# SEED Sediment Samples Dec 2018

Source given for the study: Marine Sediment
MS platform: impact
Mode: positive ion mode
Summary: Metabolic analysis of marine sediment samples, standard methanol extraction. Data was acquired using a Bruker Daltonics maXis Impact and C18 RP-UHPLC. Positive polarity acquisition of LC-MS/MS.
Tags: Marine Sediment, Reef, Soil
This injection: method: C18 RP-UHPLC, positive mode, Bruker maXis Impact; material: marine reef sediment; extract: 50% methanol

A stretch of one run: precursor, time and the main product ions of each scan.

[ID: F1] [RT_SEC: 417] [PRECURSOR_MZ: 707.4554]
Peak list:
707.456, 100
707.811, 2
707.904, 1
//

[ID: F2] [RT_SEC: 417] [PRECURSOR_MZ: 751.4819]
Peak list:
751.482, 100
//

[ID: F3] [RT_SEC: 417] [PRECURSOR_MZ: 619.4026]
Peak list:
419.225, 1
619.404, 100
//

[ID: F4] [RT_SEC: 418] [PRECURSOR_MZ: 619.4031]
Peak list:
419.226, 1
619.404, 100
//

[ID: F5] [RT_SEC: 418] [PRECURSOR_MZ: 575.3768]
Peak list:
375.200, 1
575.378, 100
//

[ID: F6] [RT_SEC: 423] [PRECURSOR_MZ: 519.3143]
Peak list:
80.949, 5
227.207, 10
287.154, 5
383.192, 6
443.299, 5
481.264, 5
517.335, 11
519.314, 100
//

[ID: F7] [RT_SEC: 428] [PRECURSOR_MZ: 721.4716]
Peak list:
200.951, 1
226.950, 1
284.162, 1
307.264, 1
511.184, 1
718.408, 1
719.497, 1
721.470, 100
//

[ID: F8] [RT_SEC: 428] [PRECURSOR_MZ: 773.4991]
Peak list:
90.976, 1
133.087, 2
158.965, 2
226.952, 4
227.202, 3
307.263, 1
308.275, 2
362.926, 1
707.455, 2
771.123, 1
771.466, 3
771.777, 2
773.502, 100
//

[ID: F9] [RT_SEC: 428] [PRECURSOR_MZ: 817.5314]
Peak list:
158.967, 7
226.950, 4
227.199, 6
308.268, 4
751.478, 7
793.136, 5
794.441, 4
815.489, 6
815.999, 9
817.529, 100
//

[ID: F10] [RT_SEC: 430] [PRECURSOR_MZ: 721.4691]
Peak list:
133.086, 4
242.946, 2
307.266, 7
308.264, 3
679.741, 2
718.422, 2
719.083, 2
719.429, 8
721.470, 100
//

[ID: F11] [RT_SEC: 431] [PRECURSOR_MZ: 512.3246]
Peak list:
89.061, 3
128.953, 4
194.943, 3
227.202, 8
228.206, 3
303.236, 6
304.236, 4
512.323, 100
//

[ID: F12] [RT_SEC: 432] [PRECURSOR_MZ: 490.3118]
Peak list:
89.059, 4
90.977, 4
133.091, 3
158.965, 3
161.131, 3
227.203, 3
265.083, 6
303.231, 3
487.321, 20
487.809, 2
488.280, 4
488.325, 13
490.310, 100
//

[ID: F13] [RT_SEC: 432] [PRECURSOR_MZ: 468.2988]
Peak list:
89.059, 4
90.978, 5
140.069, 7
465.292, 4
465.797, 4
468.297, 100
//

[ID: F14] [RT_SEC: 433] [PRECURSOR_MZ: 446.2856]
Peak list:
128.954, 3
133.102, 3
443.297, 17
443.331, 9
444.298, 5
446.284, 100
//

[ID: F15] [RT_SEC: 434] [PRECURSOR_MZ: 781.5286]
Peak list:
226.948, 1
276.229, 3
303.237, 1
307.265, 1
738.104, 1
738.437, 1
767.451, 1
778.966, 1
779.443, 1
781.529, 100
//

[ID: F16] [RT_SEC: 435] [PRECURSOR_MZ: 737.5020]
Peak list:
735.449, 1
737.502, 100
//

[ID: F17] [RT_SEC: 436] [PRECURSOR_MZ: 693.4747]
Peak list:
226.950, 1
303.232, 1
307.262, 1
650.048, 1
650.727, 1
656.402, 1
656.904, 1
693.476, 100
//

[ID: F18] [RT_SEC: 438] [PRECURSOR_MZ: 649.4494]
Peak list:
307.265, 6
612.375, 5
612.870, 4
624.375, 3
646.382, 4
647.383, 4
649.450, 100
//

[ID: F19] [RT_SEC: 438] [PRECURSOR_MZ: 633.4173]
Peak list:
89.061, 2
128.954, 4
158.964, 3
226.950, 3
307.263, 3
631.387, 2
633.418, 100
//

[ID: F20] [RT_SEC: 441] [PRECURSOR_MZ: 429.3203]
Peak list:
90.975, 6
158.964, 7
226.948, 7
311.296, 39
427.209, 6
429.317, 100
//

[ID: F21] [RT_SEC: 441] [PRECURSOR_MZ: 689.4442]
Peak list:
216.924, 6
226.950, 7
254.906, 4
307.259, 4
664.718, 4
665.058, 10
686.413, 7
686.920, 4
687.424, 30
689.444, 100
//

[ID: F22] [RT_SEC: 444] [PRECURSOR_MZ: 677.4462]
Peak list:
133.088, 4
147.047, 11
158.964, 6
189.094, 5
200.952, 30
214.146, 5
216.922, 9
226.950, 9
307.262, 7
336.926, 6
654.713, 17
655.056, 24
655.393, 14
657.406, 6
674.444, 13
675.401, 10
675.456, 7
675.905, 5
677.443, 100
//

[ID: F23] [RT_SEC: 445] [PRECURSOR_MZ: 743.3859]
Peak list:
200.952, 17
216.924, 7
227.197, 10
308.267, 6
336.928, 8
698.751, 16
699.079, 9
699.414, 11
699.756, 7
707.925, 6
740.434, 11
740.775, 6
741.468, 11
743.389, 100
//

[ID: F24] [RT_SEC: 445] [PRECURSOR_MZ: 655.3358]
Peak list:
89.059, 3
133.086, 1
140.067, 1
307.264, 2
507.268, 1
525.280, 1
610.707, 1
611.024, 1
652.424, 1
653.385, 1
655.334, 100
//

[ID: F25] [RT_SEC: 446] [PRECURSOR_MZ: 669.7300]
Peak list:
133.087, 2
200.952, 5
216.920, 4
226.951, 4
307.261, 9
625.373, 9
625.704, 9
654.721, 2
666.868, 3
667.398, 5
668.055, 3
669.731, 100
//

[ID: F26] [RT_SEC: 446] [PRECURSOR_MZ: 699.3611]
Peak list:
226.949, 44
227.201, 43
307.262, 17
611.388, 15
632.379, 14
654.722, 91
655.052, 100
655.393, 66
655.721, 17
656.057, 25
670.067, 17
674.739, 14
684.405, 18
697.427, 26
//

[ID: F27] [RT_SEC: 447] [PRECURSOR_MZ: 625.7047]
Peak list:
216.922, 3
289.944, 3
307.259, 4
331.952, 4
351.962, 6
393.972, 5
413.975, 4
415.970, 4
455.987, 5
457.987, 4
475.996, 5
476.992, 3
477.992, 8
540.004, 21
541.009, 7
558.020, 7
559.022, 4
581.342, 3
622.029, 100
623.030, 83
624.034, 16
625.703, 61
//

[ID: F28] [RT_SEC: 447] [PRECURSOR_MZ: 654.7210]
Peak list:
89.059, 2
105.070, 2
133.085, 2
158.967, 2
200.951, 2
227.201, 2
307.267, 2
308.267, 3
326.896, 1
437.237, 3
525.292, 2
569.323, 1
610.689, 10
611.030, 9
611.359, 8
611.710, 2
619.865, 2
624.373, 2
624.889, 1
651.427, 1
652.392, 2
654.721, 100
//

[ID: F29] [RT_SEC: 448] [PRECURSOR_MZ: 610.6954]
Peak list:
89.057, 2
133.087, 2
200.955, 5
307.262, 4
308.270, 1
309.280, 1
349.185, 2
566.664, 3
567.661, 2
577.355, 2
580.358, 1
607.346, 1
607.387, 5
607.891, 2
608.386, 2
608.882, 2
610.695, 100
//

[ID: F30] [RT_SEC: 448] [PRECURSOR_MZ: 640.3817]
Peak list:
89.058, 1
128.952, 1
133.087, 2
158.966, 1
200.954, 1
227.201, 5
307.266, 3
308.267, 2
309.273, 2
349.187, 1
437.235, 2
596.021, 12
596.356, 13
596.680, 4
597.024, 3
602.861, 2
603.368, 1
625.367, 2
638.396, 2
640.379, 100
//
